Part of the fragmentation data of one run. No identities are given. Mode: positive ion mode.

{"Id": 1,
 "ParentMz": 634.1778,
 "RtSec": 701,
 "mz": [90.979, 158.968, 226.954, 362.932, 460.299, 547.366, 554.369, 609.375, 630.675, 630.922, 631.179, 631.410, 632.412, 634.181],
 "intensity": [7.3, 16.8, 54.3, 4.9, 4.7, 4.4, 5.2, 4.3, 22.3, 14.2, 13.9, 11.4, 4.8, 100.0]}

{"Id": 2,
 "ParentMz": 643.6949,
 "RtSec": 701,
 "mz": [117.094, 389.249, 409.267, 438.289, 512.333, 540.353, 554.376, 583.390, 640.406, 640.915, 641.426, 641.686, 641.926, 642.185],
 "intensity": [25.6, 19.8, 20.6, 21.6, 28.1, 20.1, 31.5, 20.9, 100.0, 78.5, 70.1, 46.7, 62.3, 25.0]}

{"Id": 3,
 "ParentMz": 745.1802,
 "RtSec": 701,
 "mz": [389.250, 438.289, 467.313, 496.334, 505.337, 525.352, 725.500, 725.832, 726.168, 726.498, 741.180, 741.511, 741.847, 745.181],
 "intensity": [8.1, 13.9, 10.8, 8.4, 8.9, 7.6, 80.4, 77.1, 47.9, 17.0, 9.8, 22.7, 11.2, 100.0]}

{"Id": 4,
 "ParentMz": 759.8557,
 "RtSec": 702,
 "mz": [117.095, 409.269, 431.282, 438.289, 460.305, 467.313, 496.332, 737.504, 740.174, 740.507, 740.841, 741.181, 756.499, 759.856],
 "intensity": [5.6, 7.0, 6.3, 5.2, 7.5, 6.0, 4.4, 5.0, 12.9, 15.5, 10.1, 5.1, 4.9, 100.0]}

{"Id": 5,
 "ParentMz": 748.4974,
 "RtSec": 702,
 "mz": [447.296, 725.500, 725.833, 726.168, 726.501, 726.838, 727.171, 744.501, 744.846, 745.182, 745.516, 745.850, 746.184, 746.518],
 "intensity": [2.3, 50.7, 57.3, 44.7, 19.9, 7.8, 3.0, 3.0, 53.4, 100.0, 73.1, 34.8, 14.6, 4.0]}

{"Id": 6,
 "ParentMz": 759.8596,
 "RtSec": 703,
 "mz": [117.095, 402.264, 431.282, 438.296, 447.295, 460.307, 467.313, 467.811, 496.332, 518.348, 740.173, 740.514, 740.844, 759.859],
 "intensity": [6.3, 4.9, 4.8, 5.9, 4.3, 4.9, 5.3, 4.6, 4.4, 4.7, 9.9, 9.7, 6.5, 100.0]}

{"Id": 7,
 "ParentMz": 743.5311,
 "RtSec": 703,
 "mz": [438.290, 467.312, 496.331, 621.421, 725.501, 725.838, 726.169, 737.507, 740.177, 740.511, 740.846, 741.181, 741.514, 741.847],
 "intensity": [4.5, 4.6, 3.8, 3.7, 17.6, 18.7, 10.1, 3.9, 71.8, 100.0, 65.4, 36.4, 14.0, 3.7]}

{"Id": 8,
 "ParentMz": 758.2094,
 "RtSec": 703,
 "mz": [117.096, 431.284, 438.294, 447.297, 460.304, 467.311, 505.339, 740.180, 740.508, 754.853, 755.186, 755.522, 755.855, 756.506],
 "intensity": [17.3, 17.7, 22.3, 15.6, 18.5, 20.8, 16.8, 20.7, 24.4, 57.2, 100.0, 69.5, 28.9, 19.8]}

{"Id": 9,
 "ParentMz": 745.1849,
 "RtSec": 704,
 "mz": [380.250, 409.272, 438.295, 447.295, 467.314, 496.334, 525.357, 725.504, 725.837, 726.171, 726.505, 737.504, 741.517, 745.184],
 "intensity": [6.1, 6.8, 9.7, 6.2, 8.0, 8.1, 6.5, 31.3, 33.9, 20.5, 7.8, 7.0, 8.5, 100.0]}

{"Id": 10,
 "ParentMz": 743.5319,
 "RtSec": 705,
 "mz": [438.292, 467.314, 496.335, 505.338, 679.464, 725.503, 725.837, 726.172, 740.179, 740.513, 740.847, 741.180, 741.516, 741.849],
 "intensity": [8.3, 9.4, 8.2, 6.4, 6.9, 22.7, 22.3, 13.2, 69.6, 100.0, 65.8, 38.4, 14.6, 6.3]}

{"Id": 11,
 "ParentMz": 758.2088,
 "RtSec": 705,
 "mz": [117.096, 175.138, 402.263, 431.281, 460.307, 489.330, 496.334, 518.345, 740.511, 754.854, 755.190, 755.522, 755.861, 756.501],
 "intensity": [26.2, 22.6, 22.8, 26.0, 25.0, 23.7, 23.7, 22.4, 25.7, 69.5, 100.0, 52.8, 49.2, 29.4]}

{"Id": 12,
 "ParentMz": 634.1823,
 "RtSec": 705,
 "mz": [90.983, 158.970, 226.955, 409.274, 447.296, 482.324, 490.315, 548.365, 576.385, 630.679, 630.917, 631.405, 632.408, 634.181],
 "intensity": [6.5, 14.7, 33.8, 5.1, 3.8, 3.8, 3.7, 4.2, 3.5, 4.2, 4.1, 14.7, 6.4, 100.0]}

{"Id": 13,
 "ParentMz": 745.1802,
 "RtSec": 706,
 "mz": [117.095, 409.268, 438.289, 447.296, 467.311, 496.334, 525.354, 679.461, 725.500, 725.834, 726.170, 726.505, 737.502, 745.182],
 "intensity": [5.9, 8.1, 8.3, 8.7, 9.9, 10.1, 7.4, 6.5, 20.1, 22.2, 15.2, 6.3, 6.4, 100.0]}

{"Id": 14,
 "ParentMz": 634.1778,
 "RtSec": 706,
 "mz": [90.982, 158.968, 226.955, 409.261, 431.279, 446.784, 461.290, 467.309, 489.328, 525.853, 554.374, 631.405, 632.408, 634.179],
 "intensity": [5.4, 13.1, 29.2, 4.8, 5.3, 3.1, 3.1, 5.9, 3.5, 3.1, 3.2, 8.8, 5.2, 100.0]}

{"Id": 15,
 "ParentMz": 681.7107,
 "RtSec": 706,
 "mz": [117.095, 175.138, 439.282, 446.285, 468.303, 525.356, 667.192, 667.450, 677.944, 678.202, 678.457, 678.705, 679.454, 681.711],
 "intensity": [7.2, 7.4, 6.0, 6.2, 7.5, 9.1, 5.7, 8.2, 7.2, 28.4, 35.1, 20.9, 8.9, 100.0]}

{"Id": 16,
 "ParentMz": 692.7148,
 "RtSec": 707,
 "mz": [226.954, 409.273, 438.795, 447.297, 467.314, 496.333, 554.374, 555.367, 583.394, 679.460, 689.212, 689.453, 689.717, 692.715],
 "intensity": [8.9, 9.3, 8.2, 9.5, 8.8, 9.1, 9.1, 8.8, 10.1, 8.3, 12.1, 18.2, 8.6, 100.0]}

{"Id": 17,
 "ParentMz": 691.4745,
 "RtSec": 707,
 "mz": [117.095, 157.126, 175.137, 233.179, 438.292, 505.334, 525.346, 583.398, 670.953, 688.966, 689.212, 689.454, 689.709, 691.473],
 "intensity": [50.0, 35.5, 47.9, 40.4, 43.9, 37.5, 40.1, 40.1, 41.0, 75.3, 100.0, 84.9, 51.4, 49.9]}

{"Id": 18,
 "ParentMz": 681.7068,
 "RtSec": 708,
 "mz": [115.081, 409.268, 410.259, 417.269, 453.295, 461.300, 489.318, 511.338, 667.453, 678.201, 678.456, 678.701, 678.959, 681.709],
 "intensity": [5.7, 4.6, 4.9, 5.9, 4.4, 5.3, 4.8, 4.8, 4.4, 22.5, 24.9, 10.8, 7.2, 100.0]}

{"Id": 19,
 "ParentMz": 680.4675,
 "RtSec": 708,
 "mz": [117.096, 380.247, 438.294, 460.310, 467.315, 496.329, 540.353, 677.219, 677.413, 677.954, 678.205, 678.452, 678.708, 678.956],
 "intensity": [14.5, 12.7, 12.8, 14.2, 18.1, 14.5, 12.6, 17.6, 81.3, 73.0, 98.5, 100.0, 24.2, 22.5]}

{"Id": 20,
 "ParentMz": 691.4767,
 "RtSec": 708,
 "mz": [117.093, 380.248, 409.270, 438.287, 446.289, 447.290, 496.334, 525.353, 563.379, 670.951, 688.959, 689.212, 689.460, 691.468],
 "intensity": [61.4, 37.9, 58.0, 67.9, 45.3, 57.7, 48.9, 42.7, 40.6, 52.7, 52.1, 59.7, 100.0, 69.7]}

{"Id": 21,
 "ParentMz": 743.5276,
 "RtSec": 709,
 "mz": [409.269, 438.291, 447.294, 467.312, 496.331, 525.353, 679.461, 725.498, 725.835, 737.501, 740.174, 740.509, 740.846, 741.177],
 "intensity": [32.1, 35.0, 28.7, 36.4, 26.3, 26.0, 28.5, 29.6, 29.0, 28.8, 70.2, 100.0, 70.9, 32.8]}

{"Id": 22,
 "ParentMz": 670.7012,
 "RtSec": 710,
 "mz": [117.095, 453.293, 511.334, 525.352, 533.346, 655.941, 656.187, 656.437, 667.195, 667.450, 667.697, 667.785, 667.952, 670.701],
 "intensity": [4.5, 4.3, 4.7, 5.6, 5.5, 5.3, 5.6, 9.3, 27.9, 30.2, 18.9, 5.0, 8.9, 100.0]}

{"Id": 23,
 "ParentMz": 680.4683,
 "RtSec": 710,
 "mz": [133.089, 157.127, 431.281, 447.290, 489.324, 525.355, 677.221, 677.408, 677.716, 677.950, 678.203, 678.452, 678.708, 678.953],
 "intensity": [24.4, 20.6, 18.4, 25.4, 19.6, 28.8, 28.4, 94.0, 24.9, 84.2, 100.0, 84.2, 37.0, 21.6]}

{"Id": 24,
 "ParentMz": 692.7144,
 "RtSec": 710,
 "mz": [133.091, 175.137, 371.242, 380.244, 438.288, 467.311, 496.333, 525.350, 525.858, 540.360, 612.411, 621.411, 689.454, 692.715],
 "intensity": [8.8, 6.8, 7.5, 8.0, 12.1, 8.8, 11.4, 7.0, 8.1, 7.6, 8.4, 6.9, 12.5, 100.0]}

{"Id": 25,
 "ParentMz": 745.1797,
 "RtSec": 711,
 "mz": [380.249, 389.253, 409.269, 438.289, 447.295, 467.312, 496.330, 505.334, 525.350, 679.460, 725.498, 725.834, 737.502, 745.180],
 "intensity": [5.9, 5.3, 7.2, 7.7, 6.4, 9.6, 7.7, 5.6, 5.7, 5.4, 5.9, 5.7, 7.4, 100.0]}

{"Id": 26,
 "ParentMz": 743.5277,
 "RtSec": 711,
 "mz": [117.095, 409.268, 438.289, 447.294, 467.311, 496.332, 505.335, 525.351, 621.417, 679.461, 737.502, 740.174, 740.508, 740.840],
 "intensity": [32.6, 42.5, 41.2, 42.6, 52.0, 48.6, 41.3, 35.4, 39.7, 40.7, 45.6, 49.6, 100.0, 52.8]}

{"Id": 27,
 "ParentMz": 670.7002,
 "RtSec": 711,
 "mz": [87.048, 117.096, 175.135, 226.953, 410.257, 417.272, 446.291, 562.372, 667.200, 667.442, 667.702, 667.798, 667.954, 670.701],
 "intensity": [4.4, 5.5, 5.7, 5.3, 6.4, 4.1, 4.3, 4.7, 18.8, 22.9, 13.6, 6.0, 6.4, 100.0]}

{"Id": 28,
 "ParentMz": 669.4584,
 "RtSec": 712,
 "mz": [158.968, 175.135, 226.954, 554.372, 665.963, 666.207, 666.456, 666.707, 666.946, 667.118, 667.194, 667.447, 667.700, 667.788],
 "intensity": [25.6, 13.7, 33.9, 15.6, 36.1, 60.2, 74.3, 46.1, 63.0, 13.6, 100.0, 70.7, 44.8, 14.6]}

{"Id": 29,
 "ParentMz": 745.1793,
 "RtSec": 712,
 "mz": [117.095, 380.248, 389.252, 409.268, 438.289, 447.294, 467.310, 496.332, 505.335, 525.351, 554.373, 679.460, 737.502, 745.180],
 "intensity": [5.0, 4.6, 5.3, 7.5, 7.9, 6.0, 8.4, 8.1, 5.1, 6.4, 4.8, 5.1, 6.2, 100.0]}

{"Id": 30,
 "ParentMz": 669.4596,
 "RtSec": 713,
 "mz": [117.097, 226.953, 496.330, 511.336, 525.352, 554.870, 665.954, 666.207, 666.456, 666.706, 666.949, 667.198, 667.445, 667.696],
 "intensity": [23.8, 45.5, 18.0, 17.8, 17.4, 16.3, 37.9, 52.8, 95.6, 37.8, 100.0, 84.1, 85.6, 36.3]}

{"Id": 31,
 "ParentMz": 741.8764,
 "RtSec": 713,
 "mz": [389.253, 409.269, 438.289, 447.293, 467.310, 467.812, 496.332, 505.336, 525.351, 554.373, 621.418, 679.459, 737.500, 740.175],
 "intensity": [62.9, 85.4, 85.6, 69.6, 100.0, 51.9, 85.0, 53.6, 67.5, 52.8, 55.0, 65.3, 72.6, 61.4]}

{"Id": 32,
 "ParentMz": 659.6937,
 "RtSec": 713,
 "mz": [359.230, 438.282, 446.285, 496.326, 497.320, 525.354, 526.365, 655.931, 656.191, 656.442, 656.692, 656.942, 657.444, 659.695],
 "intensity": [3.6, 4.5, 3.7, 5.9, 5.2, 4.7, 3.8, 6.6, 32.2, 26.5, 21.8, 12.0, 3.6, 100.0]}

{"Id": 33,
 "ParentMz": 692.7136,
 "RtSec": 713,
 "mz": [117.094, 380.254, 409.265, 438.290, 467.311, 468.309, 489.323, 496.329, 525.355, 583.391, 621.416, 689.446, 690.457, 692.714],
 "intensity": [10.8, 9.4, 7.7, 10.9, 10.1, 9.1, 7.9, 8.6, 10.8, 8.3, 8.0, 11.7, 10.0, 100.0]}

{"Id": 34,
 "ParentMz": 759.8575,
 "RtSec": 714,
 "mz": [117.096, 402.261, 409.269, 431.282, 438.289, 447.292, 460.304, 467.310, 489.323, 496.335, 518.345, 525.352, 723.488, 759.857],
 "intensity": [4.2, 3.6, 4.1, 4.3, 5.4, 3.8, 6.5, 4.3, 3.5, 3.7, 3.5, 4.6, 3.8, 100.0]}

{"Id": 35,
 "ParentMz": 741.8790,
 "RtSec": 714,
 "mz": [175.137, 380.249, 389.254, 409.270, 438.290, 447.294, 467.311, 496.331, 496.832, 505.336, 525.353, 554.374, 679.461, 737.502],
 "intensity": [45.7, 46.9, 51.2, 60.9, 100.0, 68.6, 89.3, 73.8, 50.2, 56.5, 70.7, 47.0, 71.9, 67.4]}

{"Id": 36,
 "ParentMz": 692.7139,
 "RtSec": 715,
 "mz": [99.085, 117.096, 380.250, 409.274, 438.295, 460.305, 467.309, 468.306, 496.338, 525.352, 554.379, 583.398, 690.456, 692.715],
 "intensity": [8.3, 9.8, 7.7, 8.0, 8.8, 7.7, 13.0, 7.7, 7.7, 12.3, 14.9, 9.7, 8.7, 100.0]}

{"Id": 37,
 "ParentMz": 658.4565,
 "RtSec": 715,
 "mz": [380.243, 409.773, 431.281, 438.793, 446.296, 467.313, 496.331, 584.386, 591.388, 655.934, 656.192, 656.446, 656.690, 656.945],
 "intensity": [14.1, 14.6, 15.0, 12.6, 11.7, 12.0, 12.9, 11.7, 12.4, 48.3, 100.0, 74.7, 35.1, 20.6]}

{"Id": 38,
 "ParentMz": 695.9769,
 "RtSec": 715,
 "mz": [226.956, 438.291, 467.311, 612.417, 681.453, 681.711, 681.964, 692.465, 692.716, 692.967, 693.218, 693.469, 693.709, 695.975],
 "intensity": [7.9, 7.5, 7.7, 6.9, 13.5, 17.7, 11.5, 54.6, 100.0, 85.5, 51.8, 20.8, 8.5, 51.1]}

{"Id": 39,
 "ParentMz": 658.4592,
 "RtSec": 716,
 "mz": [175.137, 226.954, 431.285, 496.335, 504.328, 525.352, 540.365, 554.382, 583.393, 655.942, 656.192, 656.443, 656.693, 656.944],
 "intensity": [15.0, 15.2, 18.5, 14.5, 14.2, 18.8, 13.9, 15.5, 13.9, 66.3, 100.0, 73.4, 35.9, 25.4]}

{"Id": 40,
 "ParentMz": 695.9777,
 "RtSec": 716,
 "mz": [226.954, 380.250, 409.273, 681.461, 681.711, 681.959, 682.216, 692.466, 692.716, 692.966, 693.219, 693.468, 693.723, 695.971],
 "intensity": [9.6, 8.3, 6.6, 8.4, 16.0, 9.3, 7.1, 57.2, 94.1, 100.0, 56.2, 31.9, 11.4, 51.6]}

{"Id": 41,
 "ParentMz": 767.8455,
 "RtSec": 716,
 "mz": [226.956, 744.849, 745.183, 745.516, 745.853, 746.190, 746.520, 764.193, 764.529, 764.863, 765.199, 765.271, 765.526, 765.871],
 "intensity": [9.1, 86.5, 100.0, 56.9, 30.1, 9.9, 5.4, 35.1, 52.3, 37.6, 20.5, 4.7, 10.9, 4.1]}

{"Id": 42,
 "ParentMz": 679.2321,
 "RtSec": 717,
 "mz": [117.095, 389.246, 438.290, 447.294, 467.311, 496.332, 518.346, 525.353, 625.385, 659.446, 659.692, 659.951, 677.215, 677.412],
 "intensity": [20.3, 14.9, 17.0, 16.5, 16.7, 15.4, 15.6, 19.5, 13.1, 29.4, 24.3, 30.7, 12.9, 100.0]}

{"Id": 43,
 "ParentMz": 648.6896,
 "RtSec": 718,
 "mz": [226.954, 389.253, 467.314, 482.322, 519.341, 526.355, 577.383, 645.186, 645.439, 645.687, 645.937, 646.428, 646.935, 648.692],
 "intensity": [5.1, 5.6, 4.9, 4.7, 4.3, 4.7, 4.3, 22.1, 21.9, 17.7, 13.1, 12.7, 11.0, 100.0]}

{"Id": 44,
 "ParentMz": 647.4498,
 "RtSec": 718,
 "mz": [431.278, 438.293, 467.319, 467.815, 489.326, 505.344, 511.839, 525.357, 554.379, 644.934, 645.184, 645.437, 645.688, 645.931],
 "intensity": [8.4, 6.3, 9.5, 5.9, 7.6, 6.8, 7.2, 6.9, 10.5, 62.9, 100.0, 75.4, 34.7, 13.0]}

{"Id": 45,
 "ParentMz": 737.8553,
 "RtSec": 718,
 "mz": [117.095, 175.136, 380.250, 389.254, 409.271, 438.291, 447.296, 467.313, 496.334, 505.337, 525.355, 563.378, 621.421, 679.463],
 "intensity": [100.0, 54.9, 55.8, 66.0, 64.3, 87.1, 82.1, 93.2, 77.6, 59.7, 57.6, 65.8, 62.3, 74.9]}

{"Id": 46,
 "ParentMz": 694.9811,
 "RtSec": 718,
 "mz": [226.955, 438.290, 554.882, 681.462, 681.704, 691.472, 691.722, 692.219, 692.465, 692.715, 692.967, 693.217, 693.471, 694.976],
 "intensity": [6.0, 8.9, 6.8, 5.9, 10.1, 9.2, 15.5, 6.2, 66.7, 100.0, 68.3, 40.4, 29.9, 15.4]}

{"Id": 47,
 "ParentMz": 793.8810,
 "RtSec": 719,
 "mz": [117.095, 157.126, 380.249, 389.255, 424.281, 438.293, 453.295, 467.310, 496.332, 744.847, 745.188, 745.515, 767.521, 793.882],
 "intensity": [5.0, 3.7, 3.6, 3.8, 4.1, 5.3, 5.2, 4.0, 3.8, 10.9, 11.8, 9.0, 3.4, 100.0]}

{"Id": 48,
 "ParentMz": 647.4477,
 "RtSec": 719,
 "mz": [117.094, 226.957, 409.271, 438.288, 460.308, 475.316, 496.333, 518.339, 525.356, 644.933, 645.185, 645.434, 645.683, 645.943],
 "intensity": [12.2, 11.6, 15.6, 14.5, 13.8, 12.2, 17.7, 12.1, 18.1, 84.0, 95.8, 100.0, 51.2, 31.3]}

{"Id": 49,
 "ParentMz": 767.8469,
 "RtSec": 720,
 "mz": [226.953, 744.849, 745.183, 745.517, 745.851, 746.191, 746.529, 764.195, 764.531, 764.787, 764.863, 765.196, 765.529, 765.864],
 "intensity": [8.1, 76.4, 82.8, 56.0, 33.5, 14.3, 5.0, 67.1, 100.0, 4.0, 72.2, 28.6, 23.2, 5.3]}

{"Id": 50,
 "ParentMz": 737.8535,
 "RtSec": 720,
 "mz": [117.095, 175.137, 380.248, 389.254, 409.271, 438.292, 447.296, 467.312, 496.332, 505.339, 525.355, 563.378, 621.422, 679.463],
 "intensity": [90.1, 58.3, 61.5, 60.8, 59.8, 80.6, 99.1, 100.0, 69.6, 71.7, 69.2, 69.0, 80.6, 71.5]}

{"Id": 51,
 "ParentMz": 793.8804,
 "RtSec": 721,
 "mz": [99.085, 117.095, 424.279, 438.294, 453.299, 467.313, 482.320, 505.336, 511.334, 569.385, 744.849, 745.181, 745.519, 793.883],
 "intensity": [4.9, 5.3, 4.3, 4.6, 5.5, 5.1, 4.8, 4.3, 4.7, 5.7, 9.9, 11.4, 5.8, 100.0]}

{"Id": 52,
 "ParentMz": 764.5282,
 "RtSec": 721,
 "mz": [409.270, 438.291, 447.297, 467.312, 467.813, 496.335, 744.847, 745.185, 745.514, 745.854, 760.525, 760.861, 761.192, 764.529],
 "intensity": [11.2, 10.0, 11.0, 9.2, 7.8, 8.8, 60.8, 79.8, 44.4, 18.6, 8.6, 24.7, 11.9, 100.0]}

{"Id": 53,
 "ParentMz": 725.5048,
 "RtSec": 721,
 "mz": [117.095, 389.255, 409.273, 438.292, 467.313, 467.815, 505.336, 525.352, 583.396, 706.974, 707.232, 707.478, 723.991, 725.502],
 "intensity": [11.3, 7.6, 10.8, 12.1, 9.6, 8.3, 7.8, 9.2, 7.5, 10.1, 16.8, 10.6, 11.4, 100.0]}

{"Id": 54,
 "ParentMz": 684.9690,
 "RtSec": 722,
 "mz": [467.310, 670.456, 670.706, 670.946, 671.196, 671.454, 681.459, 681.709, 681.960, 682.213, 682.462, 682.707, 683.464, 684.971],
 "intensity": [5.5, 7.9, 12.6, 7.5, 5.0, 4.7, 50.8, 100.0, 83.1, 36.9, 28.4, 7.6, 6.2, 52.8]}

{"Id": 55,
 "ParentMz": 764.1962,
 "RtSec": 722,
 "mz": [117.095, 409.267, 438.291, 467.312, 496.333, 525.351, 744.849, 745.184, 745.517, 745.853, 760.195, 760.528, 760.862, 764.194],
 "intensity": [9.0, 9.9, 14.9, 10.9, 8.9, 11.0, 50.9, 52.0, 29.8, 17.3, 15.7, 46.8, 30.9, 100.0]}

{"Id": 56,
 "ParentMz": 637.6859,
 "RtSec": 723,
 "mz": [158.969, 226.956, 489.334, 496.325, 496.841, 525.342, 526.350, 554.374, 633.924, 634.182, 634.432, 634.683, 634.932, 637.688],
 "intensity": [18.1, 32.3, 6.1, 6.9, 5.8, 8.0, 6.9, 9.4, 6.1, 33.8, 34.1, 26.0, 14.9, 100.0]}

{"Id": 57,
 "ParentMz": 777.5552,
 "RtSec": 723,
 "mz": [117.096, 175.139, 186.129, 402.264, 438.291, 489.330, 547.371, 759.523, 759.865, 774.200, 774.537, 774.870, 775.202, 775.533],
 "intensity": [20.3, 17.0, 16.5, 16.3, 17.7, 19.4, 18.1, 21.7, 29.1, 77.8, 100.0, 64.2, 41.3, 20.1]}

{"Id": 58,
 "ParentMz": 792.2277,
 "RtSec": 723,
 "mz": [117.095, 157.129, 175.137, 395.251, 438.292, 453.301, 467.316, 540.862, 569.378, 744.849, 745.182, 745.522, 788.880, 789.209],
 "intensity": [53.8, 44.6, 45.6, 39.1, 52.5, 37.4, 48.8, 38.7, 42.4, 63.1, 100.0, 40.7, 42.2, 36.8]}

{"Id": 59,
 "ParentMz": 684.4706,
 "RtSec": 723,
 "mz": [117.095, 389.250, 467.313, 670.451, 670.709, 670.956, 680.976, 681.461, 681.713, 681.962, 682.210, 682.461, 682.720, 684.467],
 "intensity": [7.4, 6.6, 6.6, 9.6, 8.0, 10.6, 7.7, 91.4, 100.0, 83.4, 55.2, 28.7, 11.2, 26.8]}

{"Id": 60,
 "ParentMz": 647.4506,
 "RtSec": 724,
 "mz": [117.095, 380.249, 409.272, 435.261, 438.286, 453.294, 461.297, 489.321, 490.324, 583.399, 644.929, 645.188, 645.441, 645.683],
 "intensity": [44.7, 42.9, 56.9, 37.4, 52.7, 39.9, 50.4, 46.4, 38.2, 62.8, 63.2, 100.0, 72.3, 42.6]}

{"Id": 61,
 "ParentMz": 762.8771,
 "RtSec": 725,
 "mz": [175.136, 409.272, 438.293, 447.297, 467.314, 496.330, 744.848, 745.183, 745.518, 759.523, 759.858, 760.192, 760.529, 760.861],
 "intensity": [8.3, 10.0, 9.2, 8.5, 10.0, 9.1, 21.5, 24.9, 13.5, 84.7, 100.0, 79.6, 38.5, 14.5]}

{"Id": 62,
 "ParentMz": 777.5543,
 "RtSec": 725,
 "mz": [117.095, 175.138, 409.273, 460.301, 467.311, 489.322, 505.333, 525.350, 737.497, 759.524, 774.201, 774.531, 774.864, 775.203],
 "intensity": [31.5, 35.9, 26.7, 31.3, 26.2, 26.8, 27.4, 31.1, 33.3, 26.3, 100.0, 86.3, 66.9, 39.3]}

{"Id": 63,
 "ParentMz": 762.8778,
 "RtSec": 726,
 "mz": [117.095, 409.270, 438.289, 447.292, 467.312, 525.356, 679.463, 744.847, 745.181, 759.523, 759.858, 760.193, 760.526, 760.861],
 "intensity": [11.1, 12.5, 10.5, 10.2, 12.4, 10.3, 9.8, 20.0, 18.2, 72.3, 100.0, 66.4, 33.0, 12.7]}

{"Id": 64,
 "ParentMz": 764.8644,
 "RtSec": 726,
 "mz": [389.253, 409.273, 438.288, 447.297, 467.311, 496.334, 525.351, 554.375, 679.464, 737.503, 744.850, 745.183, 745.518, 764.864],
 "intensity": [9.6, 13.0, 16.2, 10.0, 16.1, 14.7, 11.1, 9.9, 8.1, 11.5, 29.7, 41.5, 22.6, 100.0]}

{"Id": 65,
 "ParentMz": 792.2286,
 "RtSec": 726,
 "mz": [117.095, 175.136, 233.178, 424.274, 438.292, 453.298, 467.311, 482.318, 496.330, 505.335, 679.464, 737.501, 744.847, 745.181],
 "intensity": [100.0, 90.5, 49.5, 66.1, 71.3, 61.2, 55.8, 55.2, 58.6, 54.5, 69.9, 53.2, 49.9, 67.9]}

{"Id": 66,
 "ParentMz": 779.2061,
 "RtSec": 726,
 "mz": [117.095, 380.246, 389.253, 438.290, 447.298, 460.307, 467.308, 489.324, 496.332, 518.346, 554.376, 737.504, 759.856, 779.205],
 "intensity": [6.1, 4.8, 4.7, 6.6, 5.2, 8.4, 5.5, 5.1, 5.5, 4.8, 5.1, 6.0, 4.6, 100.0]}

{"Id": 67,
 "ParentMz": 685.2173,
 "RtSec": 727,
 "mz": [117.096, 438.290, 467.310, 496.330, 504.323, 591.395, 670.451, 670.959, 681.456, 681.710, 681.958, 682.209, 682.460, 685.215],
 "intensity": [13.4, 9.0, 9.8, 16.1, 9.2, 9.0, 15.5, 16.5, 18.4, 80.0, 56.4, 34.8, 19.9, 100.0]}

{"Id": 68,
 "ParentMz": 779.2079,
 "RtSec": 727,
 "mz": [117.095, 175.136, 402.262, 409.273, 433.284, 438.290, 447.295, 460.306, 467.313, 489.325, 496.339, 505.339, 737.503, 779.205],
 "intensity": [5.4, 7.7, 6.8, 4.9, 4.9, 5.0, 5.8, 6.9, 6.0, 6.5, 6.7, 4.6, 5.2, 100.0]}

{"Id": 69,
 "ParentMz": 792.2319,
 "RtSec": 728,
 "mz": [117.096, 157.128, 175.137, 233.179, 438.290, 453.296, 467.313, 482.318, 482.818, 496.332, 505.338, 511.339, 737.498, 767.518],
 "intensity": [100.0, 48.2, 65.9, 42.2, 50.1, 51.8, 66.7, 68.5, 50.8, 48.1, 42.1, 53.3, 43.8, 42.0]}

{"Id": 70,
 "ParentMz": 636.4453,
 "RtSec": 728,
 "mz": [158.968, 226.954, 380.254, 409.270, 438.290, 467.313, 496.334, 497.330, 554.370, 554.878, 633.934, 634.177, 634.432, 634.680],
 "intensity": [33.9, 88.5, 32.4, 42.2, 28.7, 26.5, 44.6, 29.4, 42.5, 35.3, 68.9, 77.7, 100.0, 42.2]}

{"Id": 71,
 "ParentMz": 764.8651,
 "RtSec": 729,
 "mz": [117.095, 380.249, 409.271, 438.290, 438.791, 447.294, 467.309, 496.335, 525.355, 554.373, 744.845, 745.180, 745.516, 764.865],
 "intensity": [13.2, 11.5, 14.0, 15.8, 10.8, 11.0, 17.5, 14.0, 13.8, 11.8, 15.4, 18.5, 12.2, 100.0]}

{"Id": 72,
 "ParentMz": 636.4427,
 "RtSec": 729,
 "mz": [117.096, 158.968, 226.956, 409.275, 409.774, 438.785, 447.299, 467.314, 467.815, 496.330, 633.924, 634.177, 634.432, 634.674],
 "intensity": [42.3, 38.0, 62.5, 60.6, 46.5, 41.4, 63.6, 53.3, 44.4, 38.2, 86.5, 100.0, 96.3, 42.1]}

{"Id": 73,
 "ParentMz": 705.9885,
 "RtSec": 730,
 "mz": [99.086, 117.096, 175.136, 177.117, 226.956, 233.180, 679.472, 685.453, 702.738, 702.979, 703.483, 703.730, 704.216, 704.469],
 "intensity": [45.4, 91.3, 52.7, 43.4, 58.0, 53.5, 48.2, 44.2, 56.1, 70.4, 62.8, 92.4, 43.9, 100.0]}

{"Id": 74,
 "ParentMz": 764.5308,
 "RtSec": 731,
 "mz": [117.095, 409.270, 438.291, 447.295, 467.312, 496.331, 525.353, 554.374, 563.380, 679.466, 737.504, 744.846, 745.176, 764.529],
 "intensity": [7.4, 8.6, 10.4, 7.8, 11.7, 11.6, 9.4, 8.1, 7.1, 7.3, 6.7, 6.9, 11.2, 100.0]}

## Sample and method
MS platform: impact
Sample: run type: pooled QC; method: LC-MS C18 positive ESI, maXis Impact
